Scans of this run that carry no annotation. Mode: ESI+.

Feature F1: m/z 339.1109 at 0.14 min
337.1046 100.0
258.9636 25.7
105.0330 11.7
308.9037 8.1
163.0745 6.6
233.9701 5.4
299.9055 5.4
272.8873 4.9
314.9188 3.8
198.9960 3.7
295.9190 3.7
339.1159 3.5
313.9229 3.2
290.9016 3.1
276.9717 3.0
312.9299 3.0

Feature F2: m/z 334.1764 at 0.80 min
149.0598 100.0
175.0867 31.8
105.0337 20.8
221.0921 18.8
158.0606 17.7
130.0654 11.3
150.0618 10.9
86.0965 8.0
132.0451 7.0
157.0777 6.8
334.1795 5.0
203.0795 4.7
204.0671 4.6
188.0733 3.9
205.0984 3.2
159.0618 2.9
176.0869 2.9
222.0984 2.8
332.1670 2.7
98.0593 2.6
230.1404 2.6
159.0922 2.5
156.0773 2.5
107.0472 2.4
243.1119 2.4
186.0510 2.4
192.1041 2.4
136.0736 2.3
146.0609 2.3
258.9651 2.3
262.1096 2.3
148.0783 2.2
275.1150 2.1
197.0138 2.0
233.0946 2.0
137.0587 2.0

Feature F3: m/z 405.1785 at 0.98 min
217.0744 100.0
245.0691 78.2
263.0786 42.0
199.0645 33.2
235.0844 32.9
218.0793 10.6
163.0751 8.2
246.0723 8.2
227.0587 8.1
181.0537 5.8
403.1517 5.3
200.0665 5.1
164.0793 4.6
219.0774 4.4
403.2013 4.0
188.0692 3.9
233.0734 3.8
173.0553 3.8
243.0550 3.7
261.0589 3.7
143.1077 3.5
329.1309 3.4
341.1604 3.2
105.0321 3.1
163.0315 3.1
125.0984 3.0
213.0124 2.9
275.0965 2.8
343.1811 2.8
129.1010 2.7
84.0816 2.7
249.0564 2.6
256.0435 2.6
194.1169 2.6
191.0660 2.6
385.1923 2.6

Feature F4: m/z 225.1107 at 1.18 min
134.0961 100.0
174.9843 41.5
184.9700 25.2
178.9997 17.5
84.0799 14.6
161.1071 13.9
84.9611 13.7
156.9746 11.6
225.1098 11.4
163.0279 10.3
145.0175 9.7
197.0125 8.7
105.0339 8.5
107.0850 8.1
108.0442 8.0
123.0434 7.9
223.1448 7.7
165.0533 7.6
95.0515 7.5
180.1055 7.5
127.0080 7.4
215.0230 7.1
181.0384 6.9
121.0296 6.8
210.0769 6.4
98.9833 5.8
117.0690 5.8
136.0743 5.5
159.0360 5.4
140.9848 5.1
135.0835 5.0
163.0051 5.0
108.0806 4.9
158.9923 4.9
81.0712 4.7
181.1360 4.7

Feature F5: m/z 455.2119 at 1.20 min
223.0710 100.0
195.0759 60.4
116.0707 13.4
294.1453 12.7
149.0597 12.4
224.0730 11.6
322.1411 8.0
196.0801 6.2
139.0381 5.5
225.1106 5.4
247.0472 5.3
213.0854 5.2
179.0822 5.1
177.0646 5.1
232.1427 4.0
399.0724 4.0
453.1924 3.9
452.1438 3.8
223.0303 3.6
128.0687 3.3
437.1896 3.2
166.0504 3.1
285.0617 3.0
435.1724 2.9
255.1169 2.7
258.0301 2.7
215.0203 2.6
274.1044 2.6
387.1009 2.6
215.0474 2.6
299.1484 2.6
253.1159 2.5
452.1917 2.4
436.1846 2.4
269.1001 2.3
236.0809 2.2

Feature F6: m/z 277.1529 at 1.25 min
234.9514 100.0
190.0859 35.2
132.0447 34.9
218.0813 33.1
252.9611 32.1
146.0599 22.0
235.9498 15.8
216.9420 15.4
236.9499 10.5
259.1132 9.4
198.9314 7.0
277.1566 6.9
275.1440 6.8
185.1060 6.7
133.0473 6.1
231.1123 6.0
186.0909 6.0
168.0814 5.7
201.0403 5.4
191.0889 5.3
156.0799 5.1
98.9856 4.6
245.0315 4.6
188.0724 4.4
253.9612 4.4
163.0297 4.3
219.0558 4.1
103.0520 3.7
197.0084 3.5
254.9563 3.4
118.0659 3.4
245.0913 3.4
191.0614 3.3
149.0627 3.2
128.0691 3.1
140.1079 3.1

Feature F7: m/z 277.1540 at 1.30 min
234.9518 100.0
132.0441 54.2
218.0813 47.4
190.0865 41.7
252.9633 31.3
146.0601 24.1
245.0327 19.9
216.9411 13.6
259.1149 13.0
201.0414 12.0
277.1505 11.9
235.9527 11.3
183.0334 9.9
198.9300 9.9
236.9505 7.8
165.0216 7.5
231.1114 6.8
168.0824 6.7
275.1415 6.2
140.1073 5.8
215.0264 5.8
185.1086 5.7
191.0210 4.9
147.0644 4.8
209.0113 4.5
91.0543 4.4
203.0211 4.4
253.9584 4.4
191.0892 4.4
139.0401 4.4
231.0517 4.3
227.0214 4.2
213.0089 4.1
219.0557 4.0
107.0496 3.9
163.0277 3.8

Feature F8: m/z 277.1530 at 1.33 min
234.9517 100.0
132.0449 62.2
218.0795 42.6
146.0600 39.6
190.0860 37.7
252.9620 28.7
245.0327 23.7
216.9403 23.1
235.9503 18.0
198.9305 14.3
236.9515 11.3
168.0799 11.2
201.0438 10.3
183.0320 10.0
144.0807 9.7
227.0232 9.7
231.1138 9.4
107.0489 8.9
277.1554 8.6
140.1057 8.6
259.1106 8.5
209.0124 7.8
147.0139 7.0
186.0915 6.3
191.0873 5.6
219.0503 5.6
147.0629 5.5
188.0766 5.4
197.0142 5.2
219.0831 5.0
172.0780 4.8
178.9995 4.8
165.0224 4.6
185.1044 4.3
84.9596 4.0
84.0827 4.0

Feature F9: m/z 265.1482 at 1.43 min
120.0810 100.0
197.0374 26.5
163.0034 17.9
234.9484 15.5
107.0486 15.5
98.9852 14.6
259.0412 13.9
144.9902 11.9
215.0517 11.4
84.9581 11.0
197.0120 10.3
204.1122 10.3
213.0354 10.2
119.0759 9.7
133.0224 9.4
241.0332 9.1
215.0217 8.9
223.0197 8.8
181.0137 8.6
102.9686 8.6
175.0808 8.5
188.0688 8.5
179.0279 8.3
118.0683 7.7
244.9327 7.5
245.0338 7.5
217.1339 7.3
135.0073 7.1
176.0668 6.9
105.0473 6.9
173.0959 6.4
156.0808 6.4
121.0820 6.3
133.0780 6.2
103.0529 6.1
162.0588 6.1

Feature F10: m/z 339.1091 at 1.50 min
337.1046 100.0
105.0323 10.9
163.0746 9.7
258.9652 9.4
245.0383 7.7
339.1074 7.0
139.0365 6.8
144.0796 6.4
156.0807 6.3
156.1007 6.1
122.0691 5.9
84.0802 5.7
276.9696 5.2
130.0845 4.9
164.0777 4.8
239.0625 4.6
233.9678 4.6
293.1514 4.4
303.0423 4.4
110.0710 4.3
201.0418 3.8
98.9734 3.7
136.0765 3.7
229.0992 3.6
314.9221 3.6
165.0242 3.5
323.1696 3.4
123.0444 3.4
250.0959 3.4
130.0631 3.3
145.0834 3.3
151.0762 3.3

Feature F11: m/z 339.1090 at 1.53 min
337.1037 100.0
105.0339 16.4
258.9619 11.5
339.1136 10.0
139.0376 8.5
163.0790 8.1
164.0735 7.4
201.0427 7.1
144.0825 7.0
137.0685 6.2
110.0688 5.3
203.0191 5.1
258.9307 5.0
308.9006 5.0
152.0528 4.9
276.9702 4.9
98.9745 4.6
120.0785 4.1
260.1047 4.1
240.0210 4.1
337.1666 4.0
126.0917 4.0
148.1105 4.0
122.0677 3.8
197.0069 3.8
245.0303 3.7
241.0951 3.7
215.0250 3.6
293.1755 3.6
160.0768 3.6
166.0818 3.6
234.1224 3.6

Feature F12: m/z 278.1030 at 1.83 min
234.9508 100.0
252.9613 32.7
216.9398 14.1
236.9476 10.0
235.9512 9.5
198.9299 8.2
120.0801 6.2
84.0793 5.0
172.0743 4.5
201.0425 4.0
144.0814 4.0
197.0126 3.4
84.9614 3.2
231.0150 3.0
150.1279 2.9
254.9562 2.9
189.0435 2.8
183.0305 2.7
253.9641 2.5
233.1321 2.4
245.0318 2.2
230.9349 2.2
217.0344 2.1
130.0644 2.0
202.0446 2.0
186.0921 2.0

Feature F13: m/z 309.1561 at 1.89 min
275.0910 100.0
181.0486 76.1
225.0738 71.4
129.0256 48.2
173.0514 31.8
307.1582 27.0
151.0376 26.2
231.0624 21.5
260.0677 20.6
276.0917 15.9
104.1046 14.5
307.1986 14.5
146.0286 13.9
226.0807 13.1
84.0805 12.7
253.1425 11.4
280.1194 10.8
182.0511 9.8
216.1269 9.3
130.0848 9.3
191.1036 9.2
132.0354 8.9
184.0618 8.4
107.0471 8.1
153.0491 7.1
263.0656 7.1
247.0571 6.9
86.0923 6.8
149.0965 6.8
191.0559 6.3
215.0225 6.3
259.0999 6.0
177.1380 5.9
261.0198 5.9
164.0675 5.8
175.0585 5.7

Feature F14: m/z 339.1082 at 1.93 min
337.1024 100.0
234.1223 28.3
258.9594 14.0
105.0310 12.8
163.0745 10.2
221.0683 9.2
164.0712 7.6
148.0779 6.4
201.0395 6.3
217.0035 5.4
276.9684 5.4
192.0871 5.4
199.0231 5.1
158.0972 5.0
144.0774 4.8
308.9068 4.7
203.0522 4.6
219.0557 4.6
231.1116 4.5
337.0329 4.5
280.1620 4.5
127.0376 4.4
151.0867 4.4
181.0547 4.4
217.0404 4.4
230.0812 4.2
276.1232 4.2

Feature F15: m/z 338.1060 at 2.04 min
338.1074 100.0
294.9169 61.3
312.9248 44.6
234.1190 36.0
258.9634 29.4
276.9093 22.9
185.0780 22.7
215.0182 22.0
241.0359 20.0
221.0677 19.3
105.0333 18.8
197.0076 17.6
233.9669 16.2
175.1209 16.1
259.0420 15.7
296.9124 14.9
235.1239 14.7
308.9066 14.7
136.0692 14.5
336.1932 14.5
140.0721 14.3
107.0470 14.2
259.9539 13.1
84.0819 13.0

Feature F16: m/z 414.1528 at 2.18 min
275.1236 100.0
414.1537 54.5
235.1289 14.9
276.1245 11.3
370.8789 9.4
355.0810 9.2
412.1823 8.1
185.0759 7.8
280.1889 7.4
153.0556 6.5
149.0574 6.5
219.0616 6.4
271.0750 5.4
277.1353 5.2
149.0940 5.1
192.0995 4.8
217.0828 4.7
292.9017 4.6
194.0768 4.6
204.0638 4.5
352.8686 4.5
395.0008 4.3
255.0584 4.2
116.0687 4.2
180.1194 4.2
252.1396 4.2
261.0627 4.2
239.0863 4.1
231.0997 4.1
156.0787 4.0
221.0730 4.0
261.1182 3.9
339.1739 3.9
287.1407 3.8
394.1711 3.7
136.0610 3.6

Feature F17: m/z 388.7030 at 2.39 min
150.0915 100.0
255.1422 99.1
158.0966 98.5
346.6813 94.8
116.0691 90.8
383.1903 81.0
387.2009 76.7
256.1288 76.4
387.1544 75.5
180.1018 66.0
272.1713 63.5
175.1154 63.2
237.1601 58.9
127.0383 54.6
86.0968 53.1
251.1740 53.1
371.2130 52.5
120.0783 49.7
191.1541 49.7
231.1133 45.4
72.0814 45.1
238.1132 44.2
70.0664 42.4
313.1106 41.7
371.1537 41.7
225.1122 40.2
198.0863 39.9
311.1992 39.9
384.1895 38.1
386.1653 38.1
188.0703 37.4
195.1085 36.5
386.2150 36.5
185.0826 34.7
279.1005 34.7
233.1613 34.1

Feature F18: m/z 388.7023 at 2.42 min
116.0694 100.0
255.1417 93.0
120.0783 82.6
387.1548 82.6
180.1010 63.2
256.1304 62.4
383.1897 61.5
150.0888 60.7
386.2044 60.0
346.6776 57.9
251.1711 57.7
371.2184 53.4
387.2003 50.2
237.1568 47.0
159.0776 40.4
175.1175 36.0
216.1222 35.5
70.0652 35.1
113.0688 34.9
275.1503 34.9
84.0801 34.3
347.1876 34.1
239.1460 33.8
230.0834 33.2
237.1265 31.9
272.1709 31.9
144.0656 31.5
130.0817 31.1
226.1171 30.9
163.0788 30.7
86.0951 30.2
136.0753 29.2
353.2050 28.7
129.0649 28.5
191.1525 28.5
184.0996 28.1

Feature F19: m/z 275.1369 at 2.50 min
124.0856 100.0
108.0433 67.8
204.0426 55.4
92.0485 50.0
234.9501 39.6
156.0100 36.0
70.0649 22.3
213.1111 21.6
252.9608 20.7
186.0310 10.2
275.1401 9.5
132.0786 8.9
125.0691 7.0
198.9252 6.7
216.9402 6.4
122.0718 6.2
110.0585 6.0
95.0575 5.9
259.1068 4.7
123.0776 4.6
273.1263 4.6
163.1202 4.4
107.0489 4.3
130.0619 3.7
236.9454 3.4
222.0420 3.3
105.0674 3.2
238.0394 3.2
216.1583 3.2
235.9469 3.0
203.0570 2.9
144.0770 2.7
94.0656 2.6
146.0585 2.5
156.0766 2.5
184.0723 2.5

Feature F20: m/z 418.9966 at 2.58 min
219.0148 100.0
238.9816 95.5
418.9980 88.7
221.0164 78.4
237.0273 66.6
201.0042 61.8
269.1727 46.9
127.0369 40.7
236.9795 39.6
240.9794 36.0
309.0000 29.3
177.0036 29.3
182.9942 26.8
145.0034 25.9
163.0155 24.8
158.9927 24.3
254.9878 19.2
146.9983 19.2
223.0148 19.2
218.9731 19.1
261.0596 17.9
85.0272 17.1
189.0050 16.9
134.0585 16.4
233.1500 16.1
128.9855 14.6
417.1680 14.6
417.2070 14.4
251.1631 14.3
110.9743 14.1
170.9952 13.7
272.9590 13.3
233.0774 12.8
290.9915 12.7
81.0316 12.5
279.0897 12.5

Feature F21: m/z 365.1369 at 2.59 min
363.1581 100.0
216.0857 36.2
305.1530 31.8
365.1361 27.1
347.1615 10.3
224.0878 6.9
306.1579 5.9
343.1375 5.4
353.0564 4.9
303.1099 3.8
219.0144 3.7
335.0477 3.7
217.0870 3.5
247.0808 3.4
331.1100 3.3
116.0689 3.3
251.0801 3.3
206.0798 3.1
120.0795 3.1
134.0599 3.1
233.0701 3.0
149.0717 2.9
347.1261 2.8
253.1143 2.8
348.2187 2.7
283.1219 2.7
257.0948 2.7
226.0381 2.6
293.1238 2.6
84.0778 2.5
164.1013 2.5
275.0942 2.4
127.0381 2.4
266.0310 2.3
331.1419 2.3
198.0531 2.3

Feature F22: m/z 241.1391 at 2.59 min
110.9746 100.0
128.9848 94.4
241.1388 79.2
146.9952 78.6
197.0907 38.6
98.9738 29.4
134.0574 26.6
148.1115 26.6
194.1150 25.8
165.0043 22.6
179.0769 19.4
217.0729 18.4
116.9861 18.1
195.0523 17.6
161.0694 15.9
195.0904 15.0
152.0681 14.0
133.0754 14.0
225.0883 13.9
210.0585 13.4
74.9313 13.0
111.0527 13.0
97.0280 12.5
166.1201 12.2
99.0438 12.1
180.0741 11.8
86.0944 11.6
126.0530 11.5
215.0215 11.5
102.0904 11.2
195.1485 11.0
138.0892 11.0
177.0400 11.0
190.0450 10.3
226.0427 10.2
105.0317 9.8

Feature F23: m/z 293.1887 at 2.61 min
202.1060 100.0
102.0907 64.9
145.0481 55.9
123.1157 38.3
84.0800 15.9
193.1390 11.1
203.1095 9.8
81.0691 9.0
128.1049 7.4
99.0431 6.4
124.1189 6.2
228.1223 5.9
101.0219 5.3
95.0829 4.6
70.0654 4.5
277.1497 4.1
195.0531 3.8
276.0670 3.8
146.0499 3.6
284.1802 3.1
235.1423 3.0
134.0604 3.0
147.0443 3.0
105.0341 2.8
293.1844 2.8
163.0369 2.7
226.0368 2.6
86.0945 2.5
132.0796 2.5
198.0529 2.4
148.1013 2.4
189.1372 2.4
277.0718 2.4
144.0630 2.3
246.0405 2.3
291.1318 2.2

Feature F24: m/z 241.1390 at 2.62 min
110.9740 100.0
241.1381 96.5
194.1160 59.3
128.9846 48.7
146.9955 47.6
134.0584 42.9
126.0535 36.7
152.0691 31.3
195.0537 28.2
165.0062 27.3
190.0473 26.9
134.9981 21.5
98.9742 19.9
171.0432 19.6
217.0739 18.6
106.0653 18.2
210.0591 18.2
215.0781 18.2
74.9308 17.7
180.0507 16.7
226.0350 16.3
138.0532 14.7
195.1149 13.5
169.0731 13.0
199.0639 12.5
208.0267 12.1
116.9849 11.9
177.0417 11.8
81.0343 11.7
105.0336 11.4
127.0548 10.6
191.0543 10.2
102.0920 10.0
161.0103 10.0
76.9255 9.8
97.0262 9.4

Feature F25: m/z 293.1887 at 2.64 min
202.1055 100.0
102.0897 80.5
145.0481 63.3
123.1156 45.1
81.0699 19.0
84.0805 18.8
193.1356 12.2
128.1063 11.7
203.1072 10.4
235.1425 10.0
99.0427 9.2
195.0552 8.7
277.1519 8.5
291.1263 8.2
134.0592 8.0
103.0930 7.9
228.1205 6.7
273.1229 6.6
146.0531 6.3
124.1196 6.2
249.1591 6.2
123.0424 6.0
177.0444 6.0
110.0705 6.0
226.0375 5.9
85.0643 5.8
291.1711 5.7
190.1217 5.6
159.0299 5.2
221.0647 5.2
120.0777 5.2
139.0376 5.1
208.0228 5.1
101.0186 4.9
197.0127 4.7
274.1056 4.7

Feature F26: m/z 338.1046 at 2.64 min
234.1218 100.0
338.1028 47.2
130.0849 33.8
336.2231 31.1
84.0793 27.7
280.1290 27.4
163.0026 25.4
336.1577 22.8
144.9901 22.1
181.0607 17.7
176.1081 17.6
195.0546 15.5
235.1223 15.5
134.0588 15.2
153.0639 15.0
137.1067 15.0
138.0916 14.8
175.1168 14.1
152.0732 13.6
174.1277 13.0
193.0948 12.5
319.1688 11.8
83.0490 11.7
261.0640 11.5
105.0315 11.4
164.0707 10.9
195.1445 10.9
178.0730 10.7
216.1095 10.4
120.0794 10.3
321.1258 10.1
195.1135 9.8
163.0726 9.6
180.0657 9.5
239.1405 9.5
150.0874 9.4

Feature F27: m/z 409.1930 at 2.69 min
409.1921 100.0
391.1899 76.9
407.1831 26.1
392.1931 13.5
343.1392 9.7
230.1360 7.0
325.1292 6.1
331.1373 5.5
235.1057 4.6
295.1186 3.7
307.1201 3.6
406.1918 3.6
281.1120 3.4
323.1937 3.4
393.1923 3.3
360.1884 3.3
86.0969 3.1
136.0745 3.1
268.0814 3.1
124.0373 3.0
84.0802 2.8
195.1123 2.7
201.1243 2.6
116.0701 2.6
264.1233 2.6
120.0782 2.6
109.0281 2.5
277.1118 2.5
164.1070 2.4
347.1674 2.4
361.1956 2.2
379.2300 2.1
212.1234 2.1
361.1562 2.1
110.0683 2.1
391.1135 2.1

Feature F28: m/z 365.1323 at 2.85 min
365.1350 100.0
363.1940 34.2
195.0538 30.8
136.0741 24.2
120.0789 22.9
305.1530 19.7
363.1468 19.1
259.0446 17.9
237.0737 17.6
167.0320 16.9
233.0658 14.7
180.1012 14.5
84.0787 14.3
334.1757 14.3
116.0693 13.5
160.0749 13.0
86.0964 12.8
304.1616 12.5
223.0698 11.7
105.0345 11.6
177.0412 11.6
188.0713 11.4
134.0933 11.1
151.0400 11.1
163.0857 10.6
109.0648 10.5
172.1331 10.4
128.0684 10.2
223.1433 9.9
363.2736 9.8
259.1060 9.8
213.0444 9.6
282.1482 9.5
347.1190 9.5
243.0961 9.5
181.0453 9.4

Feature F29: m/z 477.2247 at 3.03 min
477.2243 100.0
221.0788 68.2
267.1544 20.9
181.0475 10.3
177.0535 8.7
222.0823 7.4
417.1478 6.4
251.1215 4.7
475.2067 4.5
235.0818 4.3
233.0739 3.6
145.0265 3.5
266.1349 3.4
268.1554 3.2
475.2451 3.2
116.0693 3.1
180.0998 2.6
182.0529 2.4
182.0889 2.3
249.1141 2.2
234.1065 2.2
474.1980 2.2
265.1450 2.2
315.1237 2.2
137.0599 2.1
84.0819 2.1
240.1227 2.0
235.1426 2.0
125.0447 2.0
265.1000 1.9
194.1166 1.9
170.0888 1.9
215.1382 1.8
285.1074 1.7
418.1522 1.7
86.0949 1.7

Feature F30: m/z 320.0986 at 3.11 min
164.0690 100.0
136.0736 52.5
98.9743 52.0
159.0893 50.5
167.0691 49.9
124.0743 46.8
303.1667 33.1
243.1467 30.2
249.1089 29.4
116.9847 23.3
144.0786 21.5
187.0734 21.4
182.0782 20.8
180.1003 18.3
132.0798 18.2
248.1515 18.1
219.1015 17.3
158.9958 14.5
202.1064 13.9
122.0586 13.6
177.0038 12.6
138.0900 12.0
188.0689 12.0
166.0842 11.8
170.0588 11.0
161.0597 10.8
165.0721 10.7
154.0963 10.5
145.0509 9.8
134.9952 9.8
107.0468 9.8
286.1447 9.7
181.0464 9.4
189.0901 9.2
215.1142 8.9
149.0604 8.8

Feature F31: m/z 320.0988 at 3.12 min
164.0694 100.0
136.0748 36.8
124.0742 35.4
159.0890 28.8
98.9750 21.3
167.0688 18.7
182.0798 15.5
132.0789 13.7
116.9839 10.8
187.0736 10.1
180.0997 9.9
249.1099 9.8
144.0794 8.3
303.1653 8.2
219.1005 7.4
177.1371 7.4
243.1483 7.2
181.0832 7.0
188.0706 6.9
107.0480 6.2
120.0786 6.0
122.0600 6.0
138.0878 5.8
148.0731 5.6
158.9968 5.5
134.9945 5.4
202.1082 5.1
189.0894 5.1
131.0840 4.8
110.0630 4.8
158.1175 4.5
207.1059 4.4
274.1306 4.4
194.1022 4.3
84.0795 4.3
248.1463 4.2

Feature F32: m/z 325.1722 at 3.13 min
164.0691 100.0
136.0744 39.5
182.0796 15.4
165.0721 7.2
124.0745 6.5
126.0895 4.3
137.0767 3.8
83.0844 2.4
323.1424 2.1

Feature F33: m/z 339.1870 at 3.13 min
196.0950 100.0
197.0795 26.3
136.0743 15.9
126.0902 11.5
337.1024 10.6
164.0694 9.8
182.0794 6.9
151.0738 6.7
167.0695 5.5
83.0847 4.3
137.0600 4.0
194.1167 3.7
337.1557 3.6
177.1005 3.2
198.0849 2.9
124.0741 2.9
180.1006 2.9
98.9740 2.8
134.0957 2.8
181.0934 2.7
137.0802 2.7
163.0740 2.6
165.0545 2.6
175.1207 2.4
150.0894 2.3
180.1349 2.0
232.0726 2.0

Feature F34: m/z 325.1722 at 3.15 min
164.0690 100.0
136.0743 42.8
182.0796 16.3
165.0720 8.5
124.0748 7.3
126.0900 6.2
137.0778 3.5
83.0846 3.0
323.1426 2.3

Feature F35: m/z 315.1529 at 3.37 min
315.1534 100.0
149.0580 76.4
251.0770 57.2
207.0518 50.3
105.0320 38.3
277.0925 38.0
293.1405 32.8
233.0669 27.7
161.0635 25.7
163.0259 24.9
181.0390 21.9
189.0413 17.4
271.1273 16.3
218.0972 15.2
196.0840 14.4
174.0712 13.8
225.0617 12.2
183.0765 11.7
205.0888 10.8
240.1096 10.2
145.0156 8.8
227.1041 8.0
151.0371 7.9
150.0622 6.8
249.1144 6.5
295.1033 6.2
139.0511 6.2
252.0787 5.6
303.1080 5.6
164.0678 5.4
270.2039 5.1
245.0677 5.0
137.0098 4.9
180.0999 4.8
84.0813 4.7
252.1948 4.6

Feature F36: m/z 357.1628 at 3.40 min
357.1636 100.0
196.0944 34.0
335.1503 27.7
251.0771 19.5
207.0523 19.3
161.0634 18.5
277.0919 15.2
183.0769 12.2
233.0673 11.9
126.0905 10.3
335.6518 10.2
313.1384 9.7
163.0265 9.3
238.0931 9.2
180.0639 8.7
181.0363 8.3
321.1185 7.5
182.0694 7.1
260.1062 7.1
189.0420 6.9
282.1190 6.6
166.0544 6.4
139.0495 6.3
170.0798 6.1
198.0727 5.7
99.0432 5.6
138.0523 5.6
160.0550 5.3
225.0612 5.2
174.0708 4.9
148.0559 4.7
205.0882 4.6
203.0727 4.1
89.0591 4.1
137.0584 3.9
331.1667 3.9

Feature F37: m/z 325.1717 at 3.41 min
164.0690 100.0
136.0743 40.4
182.0790 19.3
165.0722 7.5
126.0897 5.0
137.0770 3.3
83.0847 2.5

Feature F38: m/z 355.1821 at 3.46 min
196.0947 100.0
353.1898 19.6
198.0736 16.2
126.0897 12.8
180.0632 12.4
138.0536 9.8
197.0983 8.8
136.0750 8.7
166.0488 4.8
180.1018 3.7
212.0900 3.6
83.0840 3.5
152.0692 3.3
184.0575 2.9
166.0840 2.6
137.0800 2.6
86.0945 2.4
134.0949 2.3
199.0783 2.3
212.1259 2.3
84.0797 2.3
164.0683 2.0

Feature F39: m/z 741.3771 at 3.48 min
741.3779 100.0
133.0840 0.5

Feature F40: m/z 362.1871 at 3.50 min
362.1873 100.0
359.6803 52.8
346.2443 52.6
89.0584 35.7
251.0780 27.0
359.1800 26.0
360.1803 22.5
233.0666 21.1
207.0515 20.8
277.0918 20.7
133.0848 16.8
360.2095 15.8
177.1101 14.8
337.6681 13.6
245.0659 13.2
163.0264 12.9
105.0320 12.5
263.0775 11.0
347.2488 10.4
163.0721 10.0
180.0998 9.5
181.0355 9.0
221.1629 8.3
227.0574 8.2
360.6812 8.1
218.0976 8.1
321.1178 7.8
148.0737 6.9
278.0962 6.9
225.0626 6.8
275.1358 6.8
161.0632 6.8
185.0670 6.4
318.2502 6.3
239.1726 6.1
196.0821 5.9

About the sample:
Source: Homo sapiens
MS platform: impact
Preparation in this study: C18 reversed-phase UHPLC on a Bruker Maxis Impact, positive polarity LC-MS/MS. Solvent blanks, standard mixes and swab blanks run alongside samples.
Study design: Untargeted LC-MS/MS metabolomics of human urine and stool samples from people with type 1 diabetes and non-diabetic controls, with normal or overweight status. The design supports comparing disease groups and body-weight groups.
Method: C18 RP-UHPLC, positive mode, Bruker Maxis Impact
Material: Urine
Project: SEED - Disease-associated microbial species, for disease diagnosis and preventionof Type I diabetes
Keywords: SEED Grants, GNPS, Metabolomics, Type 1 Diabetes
